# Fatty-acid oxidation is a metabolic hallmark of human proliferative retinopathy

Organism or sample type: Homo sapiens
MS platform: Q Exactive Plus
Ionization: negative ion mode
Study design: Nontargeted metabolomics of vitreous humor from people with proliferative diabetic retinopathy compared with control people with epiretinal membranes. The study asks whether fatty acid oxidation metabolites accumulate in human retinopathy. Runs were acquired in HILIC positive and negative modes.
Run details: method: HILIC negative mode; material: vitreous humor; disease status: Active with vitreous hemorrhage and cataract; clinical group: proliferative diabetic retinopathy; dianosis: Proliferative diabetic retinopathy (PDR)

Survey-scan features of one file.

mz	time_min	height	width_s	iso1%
111.009	7.19	1.4e5	5	-
115.004	7.20	1.4e6	3	-
142.020	7.22	7.5e5	3	-
74.040	7.22	1.5e5	4	-
134.018	7.23	3.1e5	1	-
135.030	7.24	6.3e5	19	-
163.025	7.25	3.1e5	9	-
89.024	7.25	1.8e6	2	-
134.018	7.25	1.4e6	2	-
142.020	7.25	6.8e5	2	-
205.036	7.25	4.5e5	6	-
141.023	7.26	1.5e5	14	-
142.999	7.27	2.1e5	2	-
71.014	7.27	5.9e5	9	-
108.996	7.28	9.1e5	2	-
212.065	7.28	3.4e5	48	-
134.018	7.28	1.6e6	5	-
135.019	7.28	3.9e5	3	-
155.947	7.29	4.6e5	4	-
85.029	7.29	2.2e5	2	-
72.993	7.29	2.1e5	5	-
99.045	7.31	1.3e6	1	-
116.007	7.31	2.9e5	6	-
112.040	7.32	9.0e5	6	7
129.019	7.32	4.4e5	4	-
175.037	7.32	1.5e5	4	-
407.281	7.33	1.1e6	243	-
135.030	7.33	7.2e5	6	-
190.018	7.33	2.2e5	5	-
209.031	7.33	1.5e5	4	-
87.009	7.33	4.9e5	8	-
143.035	7.33	2.8e5	6	-
95.980	7.34	4.1e5	69	-
161.046	7.35	1.4e6	5	-
212.067	7.35	3.2e5	25	-
142.999	7.35	2.3e5	6	-
119.017	7.35	3.9e5	13	-
100.048	7.35	1.9e5	4	-
135.030	7.37	4.8e5	3	-
357.062	7.37	3.8e5	7	22
